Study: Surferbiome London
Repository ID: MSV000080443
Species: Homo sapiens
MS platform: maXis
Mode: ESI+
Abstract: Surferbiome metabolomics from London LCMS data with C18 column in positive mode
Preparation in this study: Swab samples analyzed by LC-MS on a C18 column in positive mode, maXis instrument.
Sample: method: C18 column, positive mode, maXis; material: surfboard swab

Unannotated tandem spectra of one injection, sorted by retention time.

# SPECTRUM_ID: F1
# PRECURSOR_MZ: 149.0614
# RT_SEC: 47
MZ  Intensity
85.0897  12
89.9372  26
105.0346  190
105.0592  55
116.9754  45
118.9632  37
125.9422  51
126.9727  37
127.0331  54
130.0055  68
130.9677  42
130.9933  44
136.0302  30
139.9414  31
146.1006  12
149.0615  999

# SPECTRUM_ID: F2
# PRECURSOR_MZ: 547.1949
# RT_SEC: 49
MZ  Intensity
149.0638  34
183.0149  27
221.7704  27
233.0788  212
234.0766  27
261.1134  47
336.2885  30
336.3306  28
336.8392  32
337.0618  36
337.1056  999
337.1901  27
338.1097  306
339.1081  63
341.0295  32
383.0369  26
492.4626  30
511.2452  33

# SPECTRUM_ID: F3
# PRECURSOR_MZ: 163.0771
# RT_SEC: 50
MZ  Intensity
75.9016  75
84.9616  85
102.0215  19
105.0351  487
105.8986  19
106.0357  81
119.0524  85
127.0806  129
132.0424  101
143.9966  90
145.1247  90
163.0771  999

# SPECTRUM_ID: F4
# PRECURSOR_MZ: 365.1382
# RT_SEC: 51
MZ  Intensity
111.0828  124
170.9188  121
177.1202  90
184.1572  135
233.0744  80
234.0952  108
243.1094  88
247.1029  101
248.0506  75
266.9017  95
307.1905  62
316.0154  203
317.1719  73
329.2218  80
348.0627  71
361.9236  62
363.1908  143
365.1379  999

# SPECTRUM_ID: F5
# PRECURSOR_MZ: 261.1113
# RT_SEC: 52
MZ  Intensity
90.0544  61
95.0491  74
101.0619  50
105.0350  100
119.0589  83
137.0968  60
173.0381  76
185.1295  86
187.1038  56
188.8617  64
201.9930  66
209.1586  90
214.8044  96
217.2352  78
235.1974  71
243.1192  59
245.1723  46
261.1119  999

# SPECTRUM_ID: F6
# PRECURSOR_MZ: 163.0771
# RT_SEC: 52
MZ  Intensity
93.0999  85
105.0349  432
105.0639  50
105.9272  99
106.0410  238
108.0574  74
118.0438  35
120.0805  72
121.0722  134
121.9699  83
126.9864  130
127.0917  72
137.1038  66
139.9789  91
145.0145  89
160.0245  114
163.0766  999

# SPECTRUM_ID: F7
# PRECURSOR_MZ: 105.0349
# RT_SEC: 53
MZ  Intensity
90.0222  289
105.0364  999

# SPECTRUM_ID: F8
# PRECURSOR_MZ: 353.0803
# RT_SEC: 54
MZ  Intensity
90.0600  404
114.0925  366
129.0578  404
133.1019  427
136.0791  427
160.9914  343
179.0033  336
183.0956  374
215.0170  351
239.9771  511
243.0075  366
269.3068  343
285.0316  458
295.0589  473
317.1291  381
347.8213  427
351.2117  785
353.0781  999

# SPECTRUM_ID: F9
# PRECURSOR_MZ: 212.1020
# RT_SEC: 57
MZ  Intensity
93.0500  18
99.0457  49
105.0350  316
105.1247  19
106.0392  80
107.0863  17
112.0739  18
119.9737  17
130.0307  19
141.0562  17
149.0620  999
150.0647  150
151.0680  19
175.1152  17
185.0916  17
195.1236  18
196.1369  19
202.0833  20

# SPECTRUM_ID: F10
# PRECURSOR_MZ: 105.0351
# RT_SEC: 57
MZ  Intensity
81.0142  129
84.9635  95
105.0363  999

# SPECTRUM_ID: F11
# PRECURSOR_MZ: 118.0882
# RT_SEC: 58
MZ  Intensity
97.1792  131
97.3949  154
101.2100  14
110.5681  35
118.0876  999

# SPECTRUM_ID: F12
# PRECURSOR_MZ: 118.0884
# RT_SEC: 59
MZ  Intensity
117.0932  122
118.0286  138
118.0875  999
118.1056  182

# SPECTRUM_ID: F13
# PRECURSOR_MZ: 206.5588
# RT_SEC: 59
MZ  Intensity
105.0382  999
106.0377  229
109.0889  319
120.1175  108
129.1030  397
135.9471  313
149.0966  229
149.1222  325
156.0338  439
160.9890  301
166.0627  289
171.1072  289
189.1131  241
190.1176  271
194.9750  205
195.0583  102
198.0150  223
204.0549  500

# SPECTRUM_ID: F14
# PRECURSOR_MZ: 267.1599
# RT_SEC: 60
MZ  Intensity
99.0437  280
123.0788  331
125.0605  191
129.0601  285
147.0731  397
149.1003  163
157.1157  303
163.1145  285
167.1135  275
177.1254  229
187.1499  205
206.1329  336
207.0673  233
233.1136  247
249.0563  117
249.1630  285
265.1377  145
267.1560  999

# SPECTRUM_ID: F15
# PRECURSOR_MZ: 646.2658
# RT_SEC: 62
MZ  Intensity
110.0293  72
121.0430  69
149.0614  999
150.0625  177
151.0704  81
233.0954  70
299.0056  80
302.2074  72
315.1237  548
316.1281  139
331.2119  79
332.1524  230
333.1487  121
337.1047  355
401.0029  70
409.1565  81
431.2071  75
545.0469  71

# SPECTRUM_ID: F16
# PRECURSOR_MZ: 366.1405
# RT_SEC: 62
MZ  Intensity
105.0309  264
141.0584  227
183.1037  201
199.1691  233
204.9986  217
205.9446  275
206.0844  280
233.0760  333
243.0602  201
249.0500  243
267.1711  217
307.1100  328
321.2096  285
331.0527  275
347.3433  307
359.1038  264
364.1161  354
366.1414  999

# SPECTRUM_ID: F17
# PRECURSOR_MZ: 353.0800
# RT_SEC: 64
MZ  Intensity
151.1192  270
160.9990  307
168.1079  302
183.0929  276
185.0834  245
199.0288  328
214.0939  307
216.1523  291
221.0960  307
259.1738  245
267.0508  260
268.0848  317
280.0397  291
313.0618  239
330.0551  239
334.0178  250
351.1766  276
353.0804  999

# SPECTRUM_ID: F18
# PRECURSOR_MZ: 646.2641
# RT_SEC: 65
MZ  Intensity
105.0370  89
148.9668  75
149.0298  77
149.0609  999
149.0811  161
163.0739  74
233.0802  170
252.8919  87
261.1167  113
300.1857  81
305.1483  99
315.0827  81
315.1246  577
332.1494  156
336.1538  93
337.1056  333
400.9391  74
444.1025  81

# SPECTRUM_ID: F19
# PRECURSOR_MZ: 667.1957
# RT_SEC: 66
MZ  Intensity
233.0773  292
311.2310  245
337.1022  186
337.1100  182
347.1137  269
351.2182  190
353.0821  999
356.0554  190
358.8930  186
382.9944  241
409.0543  209
421.0677  213
468.0049  209
479.0221  201
590.1331  249
604.7285  205
633.8486  221
652.3386  205

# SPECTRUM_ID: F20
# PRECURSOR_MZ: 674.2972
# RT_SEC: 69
MZ  Intensity
105.0370  166
149.0591  704
163.0763  999
164.0839  199
235.0875  140
298.1812  122
337.1022  179
343.1636  308
356.0815  116
363.0813  142
365.2397  127
408.0876  127
467.0247  150
489.0280  158
490.0351  168
493.3278  129
507.0113  129
517.6794  168

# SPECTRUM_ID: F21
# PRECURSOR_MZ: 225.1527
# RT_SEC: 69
MZ  Intensity
99.0457  535
103.0822  428
109.1001  580
113.0609  999
113.9694  490
127.1252  553
133.1042  589
134.1037  642
143.9582  410
149.1014  633
149.1357  544
151.1144  651
171.1005  437
173.0850  490
180.1408  642
209.1588  571
216.0676  616
225.1487  669

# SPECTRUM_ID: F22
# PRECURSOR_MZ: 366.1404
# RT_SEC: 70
MZ  Intensity
158.9348  187
172.0744  215
229.0523  155
233.0726  183
245.0507  165
252.1338  169
255.9644  155
284.0793  264
285.0584  243
305.2282  193
307.1448  158
313.1169  190
317.0441  197
333.0993  162
345.2014  193
346.8766  155
347.3098  148
366.1424  999

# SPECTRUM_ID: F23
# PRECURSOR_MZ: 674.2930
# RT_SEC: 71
MZ  Intensity
105.0348  122
149.0609  361
162.9394  144
163.0780  999
164.0830  259
179.0140  133
253.1038  122
315.1363  230
332.1458  230
337.1108  206
343.1497  514
360.1845  241
365.1443  275
377.9729  126
418.4365  155
450.9274  140
517.0690  155
640.1597  133

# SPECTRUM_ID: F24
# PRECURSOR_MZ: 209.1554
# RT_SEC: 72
MZ  Intensity
81.0338  51
99.0438  55
105.0343  467
109.0661  41
135.0747  48
135.1186  62
145.0337  51
148.9548  50
149.0300  36
149.0616  999
153.0905  42
168.0411  50
169.1639  54
175.0364  36
191.0453  43
191.1077  49
193.1281  44
205.0273  53

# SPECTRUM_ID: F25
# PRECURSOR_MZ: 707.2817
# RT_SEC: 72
MZ  Intensity
164.0809  339
261.1299  286
337.1031  450
344.1574  362
365.1384  999
366.1398  579
372.0873  298
407.0686  356
408.0920  532
409.0322  292
419.1570  315
499.2001  491
511.1560  269
520.9415  321
570.8995  263
579.2081  275
638.1151  315
674.0900  333

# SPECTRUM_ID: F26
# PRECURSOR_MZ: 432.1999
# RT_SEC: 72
MZ  Intensity
88.1163  406
89.0592  373
118.0884  999
119.0979  480
163.0715  400
215.0259  353
223.0948  306
231.0546  326
233.0789  986
233.1138  360
272.0673  393
273.3114  406
282.0495  313
284.1265  413
334.0945  446
356.0481  360
395.1493  333
397.1513  346

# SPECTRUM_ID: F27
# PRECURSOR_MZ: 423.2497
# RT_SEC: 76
MZ  Intensity
99.0832  326
105.0309  366
150.0605  433
163.0739  493
180.9928  999
211.0999  353
229.0734  320
233.0832  313
234.0888  413
237.0268  346
251.1310  366
255.0968  373
261.1071  773
261.3094  340
264.0383  413
291.0401  786
372.1329  320
405.3454  659

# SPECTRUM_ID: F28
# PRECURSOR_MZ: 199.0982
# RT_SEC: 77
MZ  Intensity
93.9765  482
97.0655  500
105.0350  339
108.0408  446
123.0854  437
128.9494  366
130.0942  482
140.0451  392
147.9568  598
152.0591  526
155.0173  999
161.0646  473
163.0765  357
174.9705  660
181.1272  616
182.0900  410
183.1387  731
187.0765  571

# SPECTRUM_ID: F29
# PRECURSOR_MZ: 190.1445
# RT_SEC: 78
MZ  Intensity
95.0897  456
105.0391  417
109.0971  472
111.8656  409
117.9508  385
131.0823  472
144.0036  999
145.9927  275
149.9510  401
156.0560  496
163.1146  464
168.9518  299
171.1084  393
172.1079  488
172.1396  566
173.1110  385
174.0881  299

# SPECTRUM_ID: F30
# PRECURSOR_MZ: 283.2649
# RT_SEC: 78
MZ  Intensity
98.9033  388
105.0391  637
106.0377  999
123.0766  517
137.1316  396
149.0619  456
155.1138  551
165.1596  422
177.1280  500
180.2102  388
183.1414  396
195.1804  422
209.1894  439
212.0889  612
235.0876  551
241.0407  405
246.2285  439
260.1284  474

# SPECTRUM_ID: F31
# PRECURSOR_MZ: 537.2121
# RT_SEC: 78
MZ  Intensity
135.1439  168
224.1064  184
225.1103  184
227.0651  323
233.2867  188
289.1137  233
337.1088  999
338.0993  205
339.1198  180
346.1921  242
346.9877  250
365.1311  225
378.0851  192
418.1764  307
428.1579  180
473.0238  197
509.9923  246
513.9910  197

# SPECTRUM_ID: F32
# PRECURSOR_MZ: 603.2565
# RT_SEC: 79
MZ  Intensity
157.1032  503
209.1606  387
261.0011  380
261.1098  767
270.9959  387
289.1406  906
293.1430  380
305.1657  418
363.0244  619
365.1360  999
366.1361  472
367.1264  395
369.0142  395
391.0500  395
409.0566  790
435.0461  410
440.1901  503
552.0162  488

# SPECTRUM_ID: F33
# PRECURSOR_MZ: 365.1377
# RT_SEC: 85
MZ  Intensity
105.0351  157
140.1088  82
151.1024  58
154.1254  81
163.0996  91
166.1320  69
179.0010  62
218.2122  53
233.0779  82
243.0968  75
303.1001  78
322.9868  100
339.2192  141
341.1771  62
352.6730  84
353.0875  59
362.9796  72
365.1395  999

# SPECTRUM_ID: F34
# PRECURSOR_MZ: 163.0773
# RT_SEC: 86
MZ  Intensity
105.0358  935
106.0358  253
123.0128  103
125.0473  134
129.0918  173
143.9990  83
145.0002  178
145.0648  153
146.0193  142
163.0788  999

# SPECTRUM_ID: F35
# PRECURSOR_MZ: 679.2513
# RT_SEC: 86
MZ  Intensity
243.0977  56
249.1006  33
261.1235  38
290.7489  38
315.1255  42
321.1067  38
337.1055  460
337.1792  36
337.7160  34
338.1084  107
344.1612  44
349.9940  32
364.0142  40
364.9060  32
365.1362  999
366.1409  348
366.2781  34
437.1639  32

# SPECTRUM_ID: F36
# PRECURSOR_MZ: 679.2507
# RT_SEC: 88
MZ  Intensity
150.0753  58
160.9941  55
164.0783  44
233.0746  46
328.2090  60
334.2107  56
337.1071  538
338.1094  145
365.1373  999
365.1950  49
366.1404  351
367.1419  50
392.8922  89
400.1199  45
416.1304  47
442.8595  50
486.1050  59
561.9955  46

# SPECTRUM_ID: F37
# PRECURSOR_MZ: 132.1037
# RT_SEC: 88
MZ  Intensity
86.0969  462
97.0303  205
113.9665  245
132.1030  999

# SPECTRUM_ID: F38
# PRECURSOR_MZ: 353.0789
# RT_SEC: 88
MZ  Intensity
141.1341  209
141.9666  328
164.1114  283
181.0733  268
183.1038  194
221.1878  204
223.0305  224
247.1121  259
251.1281  278
255.0304  214
267.0575  219
272.8482  209
286.0832  224
310.0819  199
315.7432  303
333.1613  204
351.2065  219
353.0770  999

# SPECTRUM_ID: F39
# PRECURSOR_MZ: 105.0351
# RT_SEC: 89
MZ  Intensity
75.9448  160
105.0361  999

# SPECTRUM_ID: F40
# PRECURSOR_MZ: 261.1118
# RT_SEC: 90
MZ  Intensity
93.8628  117
97.1066  145
123.0280  88
136.0744  103
139.1127  92
146.1055  98
150.0946  89
201.1122  94
208.1397  89
209.0629  88
225.1460  151
225.1758  89
228.1296  98
242.9268  98
243.1941  91
245.2250  92
250.0705  121
261.1123  999

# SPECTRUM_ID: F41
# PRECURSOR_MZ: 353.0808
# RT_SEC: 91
MZ  Intensity
92.0593  262
114.0926  280
149.0614  238
155.0767  309
160.9889  244
193.0561  250
195.0859  303
197.0120  250
197.0483  256
213.0656  262
223.0868  285
249.0846  303
264.0190  274
295.0449  274
301.1026  268
313.0642  345
334.2432  262
353.0777  999

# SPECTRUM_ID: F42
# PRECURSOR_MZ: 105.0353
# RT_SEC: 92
MZ  Intensity
95.0529  163
105.0347  999

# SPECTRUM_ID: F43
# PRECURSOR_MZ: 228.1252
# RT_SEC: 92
MZ  Intensity
99.0813  48
102.0575  56
105.0329  149
106.0471  52
107.8921  43
119.0913  44
127.1159  58
148.9741  52
149.0615  999
150.0634  95
151.1095  50
152.0738  48
152.1143  44
183.0230  44
183.0822  45
209.1291  45
209.1543  108
211.0976  457

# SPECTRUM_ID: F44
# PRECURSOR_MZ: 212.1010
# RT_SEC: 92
MZ  Intensity
77.0104  18
105.0352  281
106.0396  51
115.9537  22
121.1042  18
123.0453  24
125.9888  39
133.1019  20
135.0885  23
149.0616  999
150.0640  118
151.0728  24
151.0948  21
151.1559  25
153.0953  27
175.1178  18
191.0698  19
195.0998  22

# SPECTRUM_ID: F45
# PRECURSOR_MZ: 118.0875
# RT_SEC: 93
MZ  Intensity
81.0786  15
100.0772  122
107.9046  52
116.0010  117
118.0878  999

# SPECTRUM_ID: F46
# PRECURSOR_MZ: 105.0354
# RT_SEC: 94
MZ  Intensity
81.0195  134
90.0204  150
105.0350  999

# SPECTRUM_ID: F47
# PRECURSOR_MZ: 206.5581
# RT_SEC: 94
MZ  Intensity
102.0275  771
105.0349  923
105.0779  898
106.0357  594
109.1035  519
118.1021  480
125.9938  658
149.1028  607
160.9943  658
165.1265  708
177.0752  493
178.9929  632
179.1019  632
185.0457  519
187.1092  557
194.0325  708
195.0472  999
204.0564  759

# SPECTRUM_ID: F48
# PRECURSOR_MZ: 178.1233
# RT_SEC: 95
MZ  Intensity
110.0732  247
115.0054  408
117.9358  231
119.0480  129
131.0870  258
133.0974  81
141.0916  317
143.9798  301
147.0491  263
149.0591  322
153.0265  226
178.1244  999

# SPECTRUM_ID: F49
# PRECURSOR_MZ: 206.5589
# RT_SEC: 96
MZ  Intensity
81.0338  232
95.0893  351
105.0361  999
117.0889  321
143.0867  357
143.1105  321
149.1003  363
160.9915  595
163.0283  333
165.1315  345
167.0452  416
170.9576  399
187.1146  202
187.1336  309
189.1130  232
195.0497  422
197.0679  339
204.0605  380

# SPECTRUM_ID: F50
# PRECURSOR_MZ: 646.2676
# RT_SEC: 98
MZ  Intensity
105.0364  80
149.0607  999
150.0643  134
151.9342  72
238.9406  84
305.1694  72
315.1245  959
316.0964  73
316.1291  122
331.1541  100
332.1469  145
332.1895  81
335.1525  72
337.1023  284
359.1981  73
413.0744  77
439.9235  73
607.0969  81

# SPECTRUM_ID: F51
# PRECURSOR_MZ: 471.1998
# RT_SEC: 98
MZ  Intensity
105.0344  244
127.8795  259
132.1040  229
134.8830  248
139.0917  229
163.0740  198
215.0346  255
217.0389  206
233.0796  389
237.0821  202
243.0541  206
261.1112  999
262.1158  385
265.1411  297
278.1768  214
365.1374  233
381.1721  225
434.0685  210

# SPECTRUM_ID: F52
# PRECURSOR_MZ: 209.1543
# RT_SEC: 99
MZ  Intensity
95.0860  36
105.0347  535
121.0693  36
123.0525  36
131.0916  46
133.0379  49
139.1105  43
143.0749  40
148.8214  46
149.0609  999
151.0828  34
155.1041  38
164.1420  39
167.0722  37
169.0217  42
191.1222  50
192.9928  47
193.1419  39

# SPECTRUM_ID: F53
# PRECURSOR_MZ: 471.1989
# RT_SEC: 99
MZ  Intensity
132.1086  249
140.1652  122
163.0868  136
181.0519  166
198.1158  149
233.0832  178
234.0829  158
235.0847  122
261.1104  999
262.1105  219
301.0995  161
315.1572  158
337.1061  161
338.1165  158
339.2373  132
366.1335  171
431.0754  154
435.0259  166

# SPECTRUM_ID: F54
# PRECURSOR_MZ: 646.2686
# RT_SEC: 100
MZ  Intensity
84.0808  76
116.9707  84
133.9589  83
149.0618  999
150.0652  95
293.0346  68
295.2267  71
315.1251  499
316.1269  163
332.1519  147
333.1515  76
337.1056  414
365.1339  72
436.9529  87
437.1765  64
441.1548  84
475.1063  67
498.9429  82

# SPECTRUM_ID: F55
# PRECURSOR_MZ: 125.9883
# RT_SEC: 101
MZ  Intensity
99.0063  758
99.1032  999
107.0905  930

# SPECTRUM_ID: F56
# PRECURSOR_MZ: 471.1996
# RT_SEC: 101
MZ  Intensity
132.1035  190
185.0161  165
211.1725  235
226.1109  180
233.0751  169
261.1113  999
262.1095  277
263.1113  196
298.1748  211
312.0876  184
323.0546  202
337.1000  187
349.0315  199
363.9687  175
382.1511  180
389.0367  226
409.1490  196
427.3116  169

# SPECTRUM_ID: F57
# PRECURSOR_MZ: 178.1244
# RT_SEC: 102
MZ  Intensity
103.0803  516
119.0545  531
125.0962  380
139.0589  389
156.0984  531
160.0823  412
161.0773  420
176.0635  420
178.1255  999

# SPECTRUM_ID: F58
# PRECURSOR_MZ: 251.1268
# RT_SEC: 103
MZ  Intensity
125.0805  536
132.0582  551
133.0973  384
161.1327  312
171.0511  448
175.1187  536
178.9980  448
179.0699  456
192.9594  448
195.0554  512
197.0092  312
203.0706  879
209.0658  440
215.0287  519
226.0448  256
228.8960  104
234.9595  416
251.1271  999

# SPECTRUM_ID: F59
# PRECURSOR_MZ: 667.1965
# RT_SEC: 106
MZ  Intensity
237.0088  233
241.0687  378
351.1439  223
353.0827  999
353.1321  223
354.0820  718
355.1372  291
356.0856  233
373.0350  233
392.1952  223
399.0869  247
401.0152  262
410.9401  238
416.0534  271
467.0166  233
479.0745  315
490.0268  276
639.0997  223

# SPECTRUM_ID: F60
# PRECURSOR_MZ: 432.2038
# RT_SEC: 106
MZ  Intensity
105.0371  500
106.0378  507
119.0936  562
123.0481  492
149.0583  718
233.0812  999
246.0727  515
262.1266  468
262.2361  476
283.0285  460
314.1382  515
317.0197  437
342.1726  398
349.1130  570
360.0917  437
371.0948  421
386.0518  406
390.1233  453

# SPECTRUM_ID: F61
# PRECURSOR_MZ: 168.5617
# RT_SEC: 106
MZ  Intensity
96.0888  759
105.0351  906
111.0074  533
116.9943  493
123.0833  839
138.0598  813
139.0050  506
151.0412  999
151.0766  853
151.0974  906
155.0001  519
157.0561  719
157.0934  173
157.8742  266

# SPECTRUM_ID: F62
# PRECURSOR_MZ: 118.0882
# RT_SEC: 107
MZ  Intensity
111.9456  81
118.0888  999

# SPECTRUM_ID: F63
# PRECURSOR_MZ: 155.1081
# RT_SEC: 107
MZ  Intensity
91.0513  290
95.0879  516
97.0655  508
105.0365  999
109.1117  540
113.0631  620
119.0892  411
125.0250  346
128.1089  548
137.0593  411
137.1015  451
139.1128  354
155.1117  548

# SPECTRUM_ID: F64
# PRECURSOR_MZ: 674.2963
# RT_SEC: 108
MZ  Intensity
149.0609  172
150.0631  181
163.0775  999
164.0804  288
293.2079  159
315.1269  506
316.1354  340
332.1480  181
337.1112  172
341.1731  165
343.1567  438
344.1537  190
363.2142  187
365.1511  184
451.0292  165
502.9244  169
506.1393  193
535.6165  181

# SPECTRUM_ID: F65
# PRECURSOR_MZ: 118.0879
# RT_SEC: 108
MZ  Intensity
77.0331  177
90.9507  224
118.0883  999

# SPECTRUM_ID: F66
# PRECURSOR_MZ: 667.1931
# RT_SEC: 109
MZ  Intensity
323.1864  166
337.1028  343
339.1126  285
350.2056  251
351.1142  228
351.1735  201
351.2256  174
352.1129  216
353.0786  999
354.0835  401
355.0720  170
355.2681  243
389.0598  212
415.0766  204
528.0294  177
541.1788  197
629.0980  197
665.1239  170

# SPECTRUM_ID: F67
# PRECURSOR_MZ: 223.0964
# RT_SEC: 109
MZ  Intensity
95.0878  639
99.0417  353
111.0995  390
123.0855  413
149.0639  390
172.1162  353
177.0566  368
179.1205  511
187.1146  406
188.1411  451
189.1267  323
205.0784  120
207.0959  458
207.1418  398
215.0229  203
218.1855  218
223.0938  999

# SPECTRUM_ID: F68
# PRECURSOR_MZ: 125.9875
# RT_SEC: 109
MZ  Intensity
83.0559  500
83.0830  483
84.9602  999
93.0289  395
99.0061  524
99.0853  588
108.0467  314
109.0349  475
121.9852  48

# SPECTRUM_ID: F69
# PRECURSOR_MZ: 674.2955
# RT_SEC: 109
MZ  Intensity
105.0350  355
149.0600  747
150.0630  179
163.0753  999
163.1064  210
259.0939  213
315.1184  285
332.1519  213
337.1005  224
343.1555  652
344.1581  271
365.1419  207
433.0585  210
464.0526  165
479.3875  174
544.0961  157
550.0707  204
644.1345  193

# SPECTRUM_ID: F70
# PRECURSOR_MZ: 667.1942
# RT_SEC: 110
MZ  Intensity
105.0330  319
238.0749  232
279.1624  221
288.9651  288
297.1868  232
337.1040  314
338.1104  402
351.1140  304
351.1438  252
353.0813  999
353.1349  350
354.0767  463
355.0771  288
377.0308  288
385.0123  283
413.2765  227
563.5894  273
652.0646  232

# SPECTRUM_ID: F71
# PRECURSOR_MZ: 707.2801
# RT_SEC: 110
MZ  Intensity
160.9915  298
267.1647  199
365.1383  692
366.1345  999
383.0567  238
392.2069  316
408.2847  234
429.1047  246
455.1122  199
483.1512  212
500.6579  212
503.0804  320
508.9292  212
530.1970  298
564.0992  260
572.0541  203
689.2862  221
703.7657  238

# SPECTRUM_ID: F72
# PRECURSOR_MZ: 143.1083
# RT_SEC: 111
MZ  Intensity
82.0750  345
83.0866  413
84.9616  253
97.0655  321
97.1018  358
107.0874  364
125.1014  999
125.9865  271
126.1009  740
143.1078  579

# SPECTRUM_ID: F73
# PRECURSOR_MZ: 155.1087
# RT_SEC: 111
MZ  Intensity
79.0208  290
95.0510  212
95.0918  363
101.0000  329
102.0616  186
105.0329  138
109.0993  208
113.1116  242
113.9631  169
131.9738  186
137.0619  61
137.0956  251
141.0373  246
141.8553  130
145.0216  285
155.1101  999

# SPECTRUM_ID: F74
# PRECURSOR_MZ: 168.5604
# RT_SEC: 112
MZ  Intensity
85.0844  804
98.9686  524
105.0326  682
109.0693  719
110.0919  451
123.0767  804
126.0361  438
133.0240  707
133.1043  999
141.0575  694
149.9560  463
151.0754  585
158.0416  780
159.1004  561
